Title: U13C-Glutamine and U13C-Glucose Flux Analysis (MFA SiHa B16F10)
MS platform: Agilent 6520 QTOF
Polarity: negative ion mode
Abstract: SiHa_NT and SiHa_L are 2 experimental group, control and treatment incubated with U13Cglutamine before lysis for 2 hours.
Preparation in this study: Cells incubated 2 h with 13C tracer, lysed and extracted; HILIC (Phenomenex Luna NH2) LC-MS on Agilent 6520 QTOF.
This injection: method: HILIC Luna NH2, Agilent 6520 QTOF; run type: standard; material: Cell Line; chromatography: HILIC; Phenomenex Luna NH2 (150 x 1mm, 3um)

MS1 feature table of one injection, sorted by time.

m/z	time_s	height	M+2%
174.059	8	1.4e3	-
233.922	12	1.5e3	-
409.243	12	7.9e2	-
209.068	13	1.2e3	-
393.290	13	7.6e2	-
318.885	16	8.1e2	-
291.104	17	9.0e2	-
393.285	18	7.6e2	-
288.909	20	1.4e3	-
171.139	20	1.3e3	-
358.879	21	8.1e2	-
286.102	21	7.6e2	-
261.058	23	1.0e3	-
199.169	24	7.1e2	-
329.091	27	9.3e2	-
249.032	29	1.7e3	-
397.863	30	8.5e2	-
143.108	35	9.6e2	-
261.124	35	8.0e2	-
393.288	35	7.7e2	-
727.999	35	7.4e2	-
212.077	36	1.1e3	-
199.167	36	7.7e2	-
345.090	36	7.4e2	-
274.057	36	7.1e2	-
234.922	37	9.8e2	-
439.111	37	8.1e2	-
338.896	39	1.2e3	-
202.052	40	7.5e2	-
249.035	41	1.6e3	-
171.140	42	1.2e3	-
293.890	43	7.6e2	-
121.030	43	7.5e2	-
171.138	44	1.2e3	-
291.097	44	9.6e2	-
356.993	45	1.1e3	-
389.305	47	1.3e3	-
227.202	47	1.1e3	-
600.239	47	7.7e2	-
214.910	47	7.6e2	-
373.084	48	1.4e3	-
253.016	48	1.2e3	-
329.092	48	1.1e3	-
304.050	48	9.6e2	-
194.935	49	1.6e3	-
143.107	49	1.2e3	-
254.903	49	8.0e2	-
335.038	49	7.0e2	-
443.133	51	1.2e3	-
286.103	51	9.2e2	-
443.128	52	1.3e3	-
356.997	52	1.1e3	-
409.239	52	9.8e2	-
353.136	53	8.2e2	-
253.019	54	1.4e3	-
254.907	54	8.1e2	-
388.813	54	7.4e2	-
176.929	57	1.0e3	-
277.118	57	7.3e2	-
389.310	58	1.5e3	-
327.028	58	8.3e2	-
439.113	58	7.7e2	-
266.148	60	1.1e3	-
304.053	60	8.0e2	-
194.935	62	1.4e3	-
138.018	62	7.3e2	-
285.046	63	1.5e3	-
335.902	64	1.3e3	-
286.104	66	8.8e2	-
202.054	66	8.6e2	-
134.974	67	8.2e2	-
388.813	67	7.9e2	-
1030.021	68	7.6e2	-
465.159	70	1.7e3	-
443.131	70	1.4e3	-
272.102	70	1.2e3	-
407.156	70	8.0e2	-
353.138	70	7.8e2	-
261.054	72	1.0e3	-
389.305	73	1.3e3	-
261.057	73	1.1e3	-
939.998	73	8.2e2	-
156.947	74	1.7e3	-
256.236	75	7.9e2	-
288.906	76	9.8e2	-
356.997	76	9.3e2	-
318.145	76	7.5e2	-
171.138	77	9.6e2	-
150.934	77	7.2e2	-
227.201	79	1.2e3	-
261.125	79	7.1e2	-
248.044	80	8.7e2	-
209.068	82	1.3e3	-
274.053	86	8.2e2	-
443.128	89	1.3e3	-
286.101	90	1.0e3	-
227.203	91	1.1e3	-
93.035	91	9.8e2	-
393.290	91	8.1e2	-
318.145	91	7.2e2	-
